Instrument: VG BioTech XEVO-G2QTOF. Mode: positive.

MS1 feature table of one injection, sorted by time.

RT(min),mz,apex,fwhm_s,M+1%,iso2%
10.26,143.956,1.9e2,1,-,-
10.26,297.243,1.6e2,2,-,-
10.26,185.992,1.1e2,2,-,-
10.26,176.094,1.5e2,3,-,-
10.26,149.928,1.2e2,2,-,-
10.27,381.084,2.6e2,4,-,-
10.27,648.210,2.1e2,4,-,-
10.27,284.269,1.8e2,2,-,-
10.27,158.117,1.6e2,1,-,-
10.27,187.985,1.3e2,3,-,-
10.27,203.561,1.2e2,5,-,-
10.27,141.959,1.1e2,3,-,-
10.28,94.046,2.0e2,6,-,-
10.28,121.066,1.9e2,3,-,-
10.28,449.119,1.5e2,4,-,-
10.28,701.276,2.4e2,3,-,-
10.28,101.071,1.6e2,10,-,-
10.28,158.988,1.1e2,3,-,-
10.31,186.982,4.0e2,4,-,-
10.31,141.982,2.8e2,13,-,-
10.31,355.105,2.0e2,3,-,-
10.31,142.116,1.7e2,4,-,-
10.31,224.168,4.6e2,3,-,-
10.31,223.989,3.2e2,1,-,-
10.31,140.998,1.8e2,4,-,-
10.31,284.265,1.7e2,6,-,-
10.31,409.273,1.4e2,4,-,-
10.32,381.078,2.3e2,4,-,-
10.32,449.102,2.3e2,5,-,-
10.32,297.248,1.5e2,5,-,-
10.32,149.932,1.3e2,3,-,-
10.33,112.518,3.6e2,3,-,-
10.33,114.015,1.1e2,4,-,-
10.33,148.060,2.6e2,7,-,-
10.33,188.960,1.8e2,2,-,-
10.33,223.983,3.4e2,2,-,-
10.33,281.249,1.8e2,2,-,-
10.34,163.042,3.2e2,2,-,-
10.34,255.233,1.9e2,1,-,-
10.34,355.098,1.6e2,2,-,-
10.34,182.957,1.4e2,2,-,-
10.34,149.930,1.3e2,2,-,-
10.34,142.120,3.3e2,2,-,-
10.34,85.075,1.4e2,6,-,-
10.35,188.955,2.4e2,2,-,-
10.35,281.242,1.6e2,3,-,-
10.35,223.988,3.7e2,5,-,-
10.35,279.232,2.2e2,5,-,-
10.35,160.984,1.4e2,2,-,-
10.35,227.198,1.2e2,2,-,-
10.36,251.139,5.4e2,4,-,-
10.36,284.912,1.6e2,2,-,-
10.36,106.086,1.5e2,1,-,-
10.36,116.070,1.5e2,1,-,-
10.36,160.096,1.3e2,2,-,-
10.36,130.049,4.0e2,9,-,-
10.36,102.128,1.3e2,3,-,-
10.37,140.997,2.7e2,2,-,-
10.37,104.104,1.5e2,2,-,-
10.37,156.994,1.3e2,3,-,-
10.37,194.146,1.2e2,2,-,-
10.38,624.248,2.0e2,2,-,-
10.38,240.156,1.3e2,1,-,-
10.38,284.263,1.6e2,1,-,-
10.39,623.257,3.9e2,3,-,-
10.39,110.021,1.4e2,1,-,-
10.39,140.994,2.7e2,4,-,-
10.39,158.964,1.3e2,3,-,-
10.39,142.123,4.2e2,11,-,-
10.39,149.931,2.0e2,2,-,-
10.39,648.217,1.4e2,4,-,-
10.40,251.136,4.5e2,4,-,-
10.40,95.043,1.4e2,1,-,-
10.40,623.238,2.7e2,4,41,-
10.40,195.993,1.9e2,2,-,-
10.40,281.248,1.8e2,1,-,-
10.40,624.264,1.6e2,1,-,-
10.40,178.988,1.1e2,2,-,-
10.41,110.016,1.8e2,3,-,-
10.41,188.959,1.5e2,3,-,-
10.41,625.253,1.1e2,2,-,-
10.41,182.964,1.4e2,3,-,-
10.41,182.960,2.5e2,3,-,-
10.41,158.959,1.5e2,3,-,-
10.41,314.280,1.3e2,2,-,-
10.42,449.099,1.5e2,2,-,-
10.42,99.512,1.8e2,1,-,-
10.42,147.077,1.4e2,2,-,-
10.42,109.521,1.3e2,1,-,-
10.43,94.045,2.9e2,4,-,-
10.43,142.989,1.2e2,2,-,-
10.43,186.980,3.9e2,7,-,-
10.44,114.016,1.3e2,2,-,-
10.44,171.149,1.3e2,1,-,-
10.44,623.265,1.2e2,2,-,-
10.44,142.126,1.2e2,3,-,-
10.44,255.230,2.4e2,4,-,-
10.44,284.912,1.6e2,2,-,-
10.45,163.040,2.8e2,2,-,-
10.45,239.146,1.2e2,3,-,-
10.45,449.105,3.1e2,3,-,-
10.45,132.533,1.7e2,4,-,-
10.45,101.069,1.3e2,3,-,-
10.45,283.266,5.2e2,4,-,-
10.45,223.988,3.1e2,2,-,-
10.45,255.213,3.1e2,3,-,-
10.45,132.528,1.4e2,2,-,-
10.48,113.016,4.0e2,4,-,-
10.48,141.983,2.5e2,6,-,-
10.48,110.020,2.2e2,3,-,-
10.48,284.261,1.3e2,5,-,-
10.48,313.274,3.8e2,8,-,-
10.48,165.983,1.1e2,2,-,-
10.48,127.037,1.1e2,1,-,-
10.49,449.114,2.5e2,5,-,-
10.49,149.021,1.4e2,9,-,-
10.49,284.911,2.4e2,4,-,-
10.49,140.995,1.7e2,2,-,-
10.49,314.269,1.2e2,2,-,-
10.49,169.084,1.2e2,4,-,-
10.49,173.132,4.3e2,4,-,-
10.49,640.259,2.2e2,3,-,-
10.49,284.267,2.1e2,1,-,-
10.50,640.242,2.8e2,3,-,-
10.51,223.986,5.4e2,1,-,-
10.51,163.038,4.5e2,8,-,-
10.51,648.211,2.3e2,3,48,-
10.51,85.077,1.7e2,6,-,-
10.51,297.244,1.5e2,3,-,-
10.51,114.016,1.3e2,4,-,-
10.51,641.234,1.2e2,2,-,-
10.52,112.515,1.4e2,2,-,-
10.52,147.931,1.5e2,4,-,-
10.52,638.237,2.0e2,4,-,-
10.52,281.247,1.9e2,2,-,-
10.52,256.919,1.2e2,3,-,-
10.53,283.260,6.0e2,1,-,-
10.53,91.505,2.3e2,4,-,-
10.53,149.025,1.3e2,3,-,-
10.53,188.960,1.3e2,2,-,-
10.53,354.093,1.1e2,4,-,-
10.53,156.990,2.0e2,6,-,-
10.54,90.506,5.6e2,20,-,-
10.54,173.132,2.9e2,1,-,-
10.54,267.266,2.4e2,5,-,-
10.54,149.931,1.9e2,2,-,-
10.54,142.121,1.4e2,4,-,-
10.54,91.502,1.9e2,2,-,-
10.54,190.957,1.8e2,4,-,-
10.55,141.980,2.2e2,1,-,-
10.55,160.982,2.1e2,3,-,-
10.56,140.995,2.4e2,1,-,-
10.56,353.090,1.4e2,5,-,-
10.56,127.038,1.2e2,2,-,-
10.56,251.138,3.5e2,1,-,-
10.56,148.059,3.0e2,12,-,-
10.57,186.977,3.1e2,2,-,-
10.57,284.909,2.4e2,2,-,-
10.57,102.128,1.3e2,5,-,-
10.58,178.989,1.4e2,3,-,-
10.58,223.988,3.8e2,4,-,-
10.58,297.242,1.2e2,1,-,-
10.58,182.960,2.2e2,2,-,-
10.59,279.235,1.4e2,5,-,-
10.59,281.249,2.5e2,1,-,-
10.59,279.231,2.2e2,1,-,-
10.59,171.150,1.8e2,2,-,-
10.59,101.068,1.2e2,2,-,-
10.60,149.933,1.7e2,5,-,-
10.60,140.991,1.3e2,1,-,-
10.60,223.992,3.2e2,7,-,-
10.60,622.240,1.9e2,3,-,-
10.60,101.072,1.9e2,6,-,-
10.60,623.237,3.0e2,1,-,-
10.60,286.905,1.3e2,5,-,-
10.61,624.265,2.3e2,4,-,-
10.61,111.116,1.7e2,4,-,-
10.61,223.981,1.4e2,4,-,-
10.62,131.533,2.8e2,5,-,-
10.62,639.291,1.9e2,3,-,-
10.62,267.271,1.5e2,3,-,-
10.62,251.143,1.8e2,3,-,-
10.62,178.985,1.1e2,4,-,-
10.63,251.139,2.2e2,6,-,-
10.65,165.982,1.3e2,4,-,-
10.66,224.165,3.3e2,3,-,-
10.66,149.929,1.4e2,5,-,-
10.66,195.993,1.2e2,4,-,-
10.67,313.272,2.1e2,4,-,-
10.67,178.992,1.5e2,1,-,-
10.67,141.979,2.0e2,3,-,-
10.67,109.524,1.2e2,3,-,-
10.67,167.999,1.2e2,3,-,-
10.67,85.076,3.1e2,6,-,-
10.67,140.998,2.4e2,8,-,-
10.68,173.130,1.3e2,2,-,-
10.68,114.016,1.2e2,2,-,-
10.69,156.987,1.5e2,2,-,-
10.69,158.986,1.5e2,2,-,-
10.69,102.127,1.5e2,2,-,-
10.69,186.980,3.6e2,9,-,-
10.69,140.994,2.4e2,8,-,-
10.70,171.148,1.8e2,3,-,-
10.70,283.266,5.1e2,2,-,-
10.70,182.960,2.1e2,3,-,-
10.70,188.954,1.6e2,7,-,-
10.70,121.064,1.1e2,3,-,-
10.71,263.237,3.2e2,5,-,-
10.71,156.992,1.2e2,3,-,-
10.71,224.167,3.9e2,3,-,-
10.72,648.214,1.6e2,2,-,-
10.72,99.511,1.2e2,2,-,-
10.72,163.037,2.0e2,3,-,-
10.72,505.191,1.5e2,3,-,-
10.72,256.916,1.3e2,3,-,-
10.72,338.264,1.2e2,2,-,-
10.72,148.059,1.1e2,3,-,-
10.73,284.908,2.8e2,7,-,-
10.73,223.987,2.5e2,3,-,-
10.73,174.956,1.2e2,4,-,-
10.73,143.957,1.1e2,6,-,-
10.73,267.270,2.8e2,3,-,-
10.73,449.104,1.5e2,2,-,-
10.74,112.518,3.5e2,5,-,-
10.74,130.049,1.8e2,2,-,-
10.74,283.262,5.0e2,3,-,-
10.74,283.980,2.0e2,4,-,-
10.75,92.502,1.1e2,1,-,-
10.75,354.408,2.4e2,3,-,-
10.76,432.265,1.5e2,5,-,-
10.76,156.988,1.4e2,3,-,-
10.77,112.520,1.5e2,4,-,-
10.77,186.977,1.6e2,4,-,-
10.77,286.903,1.3e2,4,-,-
10.77,158.118,1.2e2,5,-,-
10.79,449.266,4.3e2,3,-,-
10.79,169.026,1.7e2,5,-,-
10.79,249.257,1.4e2,3,-,-
10.82,338.276,5.9e2,8,18,-
10.83,431.255,4.1e2,12,-,-
10.83,487.223,3.0e2,4,-,-
10.83,524.360,2.0e2,4,-,-
10.84,407.341,1.3e2,4,-,-
10.84,595.251,1.3e2,3,-,-
10.84,639.438,4.6e2,6,-,-
10.84,363.312,2.3e2,2,-,-
10.84,655.274,1.4e2,3,-,-
10.85,336.327,2.0e2,3,-,-
10.86,139.986,3.1e2,7,-,-
10.86,299.256,1.9e2,4,-,-
10.86,245.224,1.9e2,5,-,-
10.86,319.280,1.8e2,3,-,-
10.86,438.378,1.8e2,4,-,-
10.86,445.290,1.6e2,3,-,-
10.87,255.230,5.0e2,13,-,-
10.87,591.378,3.9e2,2,-,-
10.87,149.025,3.7e2,3,-,-
10.87,381.080,3.4e2,7,-,-
10.87,449.104,3.3e2,9,-,-
10.87,163.036,2.2e2,5,-,-
10.87,670.289,1.6e2,6,-,-
10.87,137.132,1.6e2,2,-,-
10.87,266.257,1.1e2,7,-,-
10.88,715.300,4.9e2,6,-,-
10.88,297.246,4.9e2,8,-,-
10.88,509.412,1.8e2,5,-,-
10.88,767.504,1.8e2,5,-,-
10.88,553.432,1.7e2,7,-,-
10.88,251.045,1.4e2,7,-,-
10.88,239.238,1.2e2,10,-,-
10.88,111.116,1.2e2,4,-,-
10.89,237.224,2.2e2,4,-,-
10.89,241.215,1.9e2,3,-,-
10.89,378.339,1.8e2,7,-,-
10.89,81.069,1.6e2,9,-,-
10.89,109.101,1.4e2,15,-,-
10.89,626.263,1.3e2,6,-,-
10.89,592.389,1.2e2,9,-,-
10.89,407.338,1.2e2,10,-,-
10.90,421.350,4.5e2,8,-,-
10.90,449.112,2.8e2,4,-,-
10.90,173.131,1.4e2,12,-,-
10.90,282.276,1.4e2,9,-,-
10.91,297.242,5.7e2,11,-,-
10.91,482.405,4.7e2,9,-,-
10.91,249.256,4.0e2,8,-,-
10.91,153.130,3.9e2,19,-,-
10.91,110.019,3.4e2,11,-,-
10.91,223.987,2.9e2,10,-,-
10.91,213.223,2.6e2,4,-,-
10.91,466.406,2.3e2,3,-,-
10.91,611.358,1.9e2,10,-,-
10.91,135.116,1.6e2,6,-,-
10.91,143.125,1.5e2,7,-,-
10.91,263.245,1.4e2,8,-,-
10.91,723.450,1.4e2,7,-,-
10.91,89.504,1.2e2,7,-,-
10.92,333.299,4.1e2,9,-,-
10.92,679.439,3.7e2,9,-,-
10.92,635.412,3.6e2,8,-,-
10.92,723.463,2.6e2,9,35,-
10.92,153.123,2.5e2,5,-,-
10.92,625.260,1.8e2,6,-,-
10.92,617.434,1.6e2,8,-,-
10.92,149.132,1.4e2,5,-,-
10.92,279.152,1.3e2,7,-,-
10.92,510.434,1.3e2,12,-,-
10.92,746.555,1.2e2,18,-,-
10.96,377.320,5.4e2,12,-,-
10.96,591.386,4.8e2,5,-,-
10.96,503.326,4.4e2,7,-,-
10.96,526.424,2.9e2,11,-,-
10.96,137.134,2.7e2,4,-,-
10.96,123.117,2.5e2,5,-,-
10.96,631.398,2.4e2,8,-,-
10.96,207.161,2.2e2,13,-,-
10.96,548.356,2.1e2,10,-,-
10.96,114.091,1.3e2,7,-,-
10.96,600.409,1.2e2,6,-,-
10.97,149.027,5.5e2,8,-,-
10.97,415.277,4.8e2,8,-,-
10.97,438.377,3.8e2,9,-,-
10.97,279.089,2.0e2,10,-,-
10.97,335.195,1.9e2,14,-,-
10.97,337.282,1.9e2,4,-,-
10.97,504.348,1.7e2,9,-,-
10.98,652.258,4.7e2,4,-,-
10.98,391.284,3.7e2,13,-,-
10.98,241.217,2.4e2,7,-,-
10.98,549.171,2.2e2,5,-,-
10.98,199.208,1.8e2,4,-,-
10.98,614.483,1.7e2,9,-,-
10.98,112.089,1.6e2,5,-,-
10.98,182.987,1.4e2,15,-,-
10.98,655.386,1.3e2,17,-,-
11.00,171.147,5.0e2,29,-,-
11.00,653.250,4.9e2,11,-,-
11.00,279.227,2.9e2,6,-,-
11.00,570.468,2.0e2,8,-,-
11.00,321.223,2.0e2,8,-,-
11.00,242.286,1.9e2,30,-,-
11.00,279.093,1.9e2,13,-,-
11.02,465.376,4.0e2,5,-,-
11.02,268.083,3.5e2,7,-,-
11.02,245.110,2.4e2,10,-,-
11.02,416.279,1.9e2,11,-,-
11.02,182.191,1.4e2,11,-,-
11.03,235.178,2.8e2,23,-,-
11.03,639.253,2.5e2,11,-,-
11.03,187.127,2.4e2,13,-,-
11.03,255.235,2.4e2,10,-,-
11.03,295.227,1.8e2,18,-,-
11.03,309.225,1.7e2,9,-,-
11.03,343.231,1.6e2,16,-,-
11.03,121.065,1.3e2,19,-,-
11.03,375.215,1.2e2,11,-,-
11.05,282.251,4.0e2,11,-,-
11.05,289.140,2.6e2,10,-,-
11.05,658.513,2.2e2,19,-,-
11.09,637.281,3.6e2,5,-,-
11.09,202.178,3.1e2,7,-,-
11.09,136.020,2.2e2,27,-,-
11.09,102.072,1.8e2,14,-,-
11.09,239.144,1.5e2,10,-,-
11.11,611.296,2.4e2,9,-,-
11.13,142.096,2.2e2,17,-,-
11.13,723.470,1.9e2,8,-,-
11.14,279.090,2.2e2,6,-,-
11.14,103.955,1.4e2,15,-,-
11.16,200.165,5.0e2,13,-,-
11.16,869.567,1.3e2,7,-,-
11.16,869.543,1.2e2,5,-,-
11.18,146.980,5.2e2,26,-,-
11.18,589.247,4.7e2,11,-,-
11.18,638.281,3.5e2,9,-,-
11.18,198.150,2.5e2,16,-,-
11.18,638.259,2.1e2,10,-,-
11.18,626.261,1.9e2,8,-,-
11.18,256.257,1.8e2,6,-,-
11.18,659.275,1.7e2,9,-,-
11.18,191.958,1.5e2,22,-,-
11.18,642.276,1.4e2,8,-,-
11.22,202.179,5.2e2,11,-,-
11.22,254.150,2.4e2,15,-,-
11.22,596.271,2.1e2,6,-,-
11.22,355.412,1.4e2,15,-,-
11.24,226.181,5.9e2,9,-,-
11.24,591.268,4.9e2,7,-,-
11.24,181.123,3.7e2,9,-,-
11.24,655.267,1.6e2,9,-,-
11.24,184.136,1.5e2,11,-,-
11.24,526.223,1.5e2,7,-,-
11.24,236.959,1.2e2,17,-,-
11.25,289.144,4.2e2,5,-,-
11.25,135.081,2.5e2,10,-,-
11.25,169.085,2.4e2,26,-,-
11.25,517.350,1.8e2,10,-,-
11.26,363.152,2.7e2,3,-,-
11.26,142.099,2.5e2,29,-,-
11.26,527.247,1.6e2,7,-,-
